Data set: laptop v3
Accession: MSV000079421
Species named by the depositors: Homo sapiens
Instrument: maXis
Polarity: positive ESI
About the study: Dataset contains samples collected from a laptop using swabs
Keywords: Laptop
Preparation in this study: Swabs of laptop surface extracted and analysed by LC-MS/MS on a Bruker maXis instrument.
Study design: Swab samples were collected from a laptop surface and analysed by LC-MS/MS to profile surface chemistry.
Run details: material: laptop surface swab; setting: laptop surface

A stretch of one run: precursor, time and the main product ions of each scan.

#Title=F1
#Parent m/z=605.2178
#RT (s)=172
m/z,Intensität
139.038,165
147.077,141
158.072,143
181.048,159
193.087,276
207.067,206
212.039,127
247.127,137
249.111,210
265.142,224
307.131,235
338.134,180
443.164,131
605.217,1000

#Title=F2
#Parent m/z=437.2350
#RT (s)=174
m/z,Intensität
118.884,62
146.045,59
167.077,84
181.048,117
229.064,59
249.066,59
251.092,81
251.125,123
257.056,51
267.161,77
297.168,54
303.108,54
429.100,57
437.235,1000

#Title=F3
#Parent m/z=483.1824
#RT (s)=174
m/z,Intensität
123.046,253
137.058,372
180.869,190
246.072,216
281.136,236
282.095,213
283.147,205
295.114,193
297.110,227
298.131,244
299.153,349
323.140,276
481.262,1000
483.178,750

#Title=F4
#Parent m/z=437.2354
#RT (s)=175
m/z,Intensität
98.980,43
119.051,48
137.097,40
139.038,44
143.073,48
151.040,61
165.053,43
223.062,50
225.107,54
244.213,40
251.128,68
259.062,41
397.420,43
437.235,1000

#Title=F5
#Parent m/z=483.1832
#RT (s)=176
m/z,Intensität
122.041,186
137.059,458
161.054,214
181.052,161
194.075,155
225.045,151
225.129,171
237.094,138
265.090,254
267.155,148
281.136,305
283.156,140
481.262,394
483.183,1000

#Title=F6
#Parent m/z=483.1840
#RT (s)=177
m/z,Intensität
147.045,150
161.059,120
166.075,99
181.064,111
207.060,101
226.115,99
265.093,125
265.136,109
281.135,257
283.148,200
285.118,134
311.104,101
481.262,908
483.182,1000

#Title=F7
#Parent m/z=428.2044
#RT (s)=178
m/z,Intensität
95.055,144
104.103,169
124.998,335
125.019,137
145.064,160
161.876,140
166.065,169
184.073,1000
201.107,208
219.109,198
221.120,156
233.117,160
267.150,154
428.202,165

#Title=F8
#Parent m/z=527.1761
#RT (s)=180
m/z,Intensität
127.040,169
181.050,339
233.079,240
265.095,167
265.147,196
267.159,417
281.136,521
283.112,194
283.149,446
284.153,244
317.078,269
347.130,203
525.284,792
527.176,1000

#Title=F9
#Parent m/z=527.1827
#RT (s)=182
m/z,Intensität
151.043,159
153.055,112
167.067,162
181.051,366
213.044,104
251.056,141
267.157,533
271.116,315
281.137,518
283.152,329
287.078,122
295.150,108
525.286,1000
527.190,362

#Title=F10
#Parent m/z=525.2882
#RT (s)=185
m/z,Intensität
153.053,58
159.080,72
174.065,59
181.050,188
189.094,101
211.076,72
219.102,149
265.148,56
267.156,123
279.130,56
281.137,91
295.152,59
297.127,61
525.288,1000

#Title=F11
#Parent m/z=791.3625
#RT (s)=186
m/z,Intensität
131.047,55
199.074,56
211.075,521
212.080,51
213.087,42
225.092,208
226.096,56
237.089,164
241.086,76
279.138,1000
280.141,293
297.149,216
298.153,69
315.156,58

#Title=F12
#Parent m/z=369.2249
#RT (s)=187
m/z,Intensität
93.073,179
118.956,99
151.047,101
172.076,94
177.062,88
210.074,127
241.146,88
247.071,98
351.180,207
351.218,187
353.162,117
367.178,179
367.211,230
369.223,1000

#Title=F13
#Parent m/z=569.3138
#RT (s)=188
m/z,Intensität
137.063,38
151.041,56
181.050,101
219.106,35
249.104,33
251.129,31
297.140,31
297.172,41
305.133,45
307.160,32
323.146,83
325.150,51
335.146,32
569.313,1000

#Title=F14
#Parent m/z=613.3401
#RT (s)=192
m/z,Intensität
123.042,88
151.042,50
181.048,89
237.017,53
267.158,88
279.139,55
323.146,71
351.177,118
353.188,106
367.168,80
368.202,56
369.220,108
370.222,68
613.341,1000

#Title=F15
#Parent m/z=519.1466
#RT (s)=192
m/z,Intensität
76.968,231
120.075,220
175.078,239
181.049,571
232.150,254
265.136,261
267.155,418
268.161,272
274.120,213
309.136,291
335.099,209
455.210,213
503.179,291
519.146,1000

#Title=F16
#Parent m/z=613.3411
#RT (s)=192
m/z,Intensität
151.041,117
181.050,177
199.064,104
267.158,267
268.159,92
291.158,80
307.149,101
365.187,76
367.169,164
367.209,209
369.222,363
370.226,73
552.255,73
613.339,1000

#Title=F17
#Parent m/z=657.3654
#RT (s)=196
m/z,Intensität
137.058,220
151.038,244
163.077,138
181.049,1000
182.052,195
267.153,105
268.159,112
269.073,105
293.064,106
295.079,108
331.196,132
411.227,159
499.195,157
657.364,895

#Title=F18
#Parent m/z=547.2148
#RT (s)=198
m/z,Intensität
97.061,80
124.988,107
131.049,100
163.109,107
185.060,77
240.116,73
259.121,72
267.159,121
267.204,73
281.126,86
291.126,97
307.119,84
307.151,87
547.215,1000

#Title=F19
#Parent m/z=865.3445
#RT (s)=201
m/z,Intensität
285.131,368
286.133,68
440.143,40
441.149,70
603.203,1000
604.206,271
605.208,91

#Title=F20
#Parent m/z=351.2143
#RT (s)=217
m/z,Intensität
79.074,68
127.042,78
137.096,66
151.116,66
167.071,67
222.141,86
235.093,94
243.093,83
251.128,110
293.169,100
333.202,215
349.159,160
349.194,130
351.214,1000

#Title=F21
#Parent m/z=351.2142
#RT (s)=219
m/z,Intensität
124.074,74
178.089,77
183.107,77
205.142,122
213.060,131
235.095,515
244.117,73
277.103,98
277.134,119
333.164,81
333.208,106
335.143,85
349.198,96
351.213,1000

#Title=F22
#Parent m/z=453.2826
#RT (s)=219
m/z,Intensität
105.067,83
121.106,44
137.021,45
141.096,46
147.055,47
163.051,49
169.058,66
215.087,46
221.121,72
337.158,47
433.241,42
435.262,64
451.264,314
453.281,1000

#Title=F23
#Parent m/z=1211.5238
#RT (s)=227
m/z,Intensität
615.236,131
616.246,71
617.255,1000
618.258,407
619.259,110
753.234,64

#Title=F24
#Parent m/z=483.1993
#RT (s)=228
m/z,Intensität
97.030,30
168.078,32
185.045,43
197.009,32
293.207,38
295.148,37
320.145,48
321.149,51
322.144,39
381.130,31
481.254,66
481.265,89
481.279,99
483.200,1000

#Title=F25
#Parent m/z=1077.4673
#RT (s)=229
m/z,Intensität
483.198,145
484.204,48
485.214,193
486.212,58
615.241,1000
616.243,397
617.255,535
618.259,208
619.261,60

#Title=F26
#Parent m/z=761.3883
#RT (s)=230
m/z,Intensität
131.047,348
167.071,697
181.051,389
187.113,360
195.115,401
211.076,1000
225.092,344
251.132,371
281.153,884
307.090,356
391.213,558
405.221,352
421.256,457
433.201,405

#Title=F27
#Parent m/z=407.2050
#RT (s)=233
m/z,Intensität
120.081,183
123.041,196
131.083,174
222.114,183
233.115,225
251.125,830
253.133,170
265.143,216
266.145,172
272.113,181
293.136,282
389.192,210
405.184,185
407.203,1000

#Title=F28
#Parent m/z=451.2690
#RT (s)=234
m/z,Intensität
125.097,60
141.095,55
209.122,50
223.135,84
245.136,52
251.122,107
266.112,57
275.148,68
287.155,81
335.184,90
393.216,71
431.229,61
449.247,453
451.264,1000

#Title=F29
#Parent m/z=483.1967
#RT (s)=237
m/z,Intensität
110.947,117
149.095,171
159.117,177
169.086,167
181.091,119
201.082,119
267.149,155
281.155,179
309.101,117
310.133,117
319.132,262
481.186,197
481.272,121
483.203,1000

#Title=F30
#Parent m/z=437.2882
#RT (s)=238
m/z,Intensität
125.073,120
197.143,124
209.075,122
214.112,189
249.204,132
295.154,152
302.138,134
393.226,148
417.215,274
419.241,154
420.267,132
435.237,777
435.275,576
437.286,1000
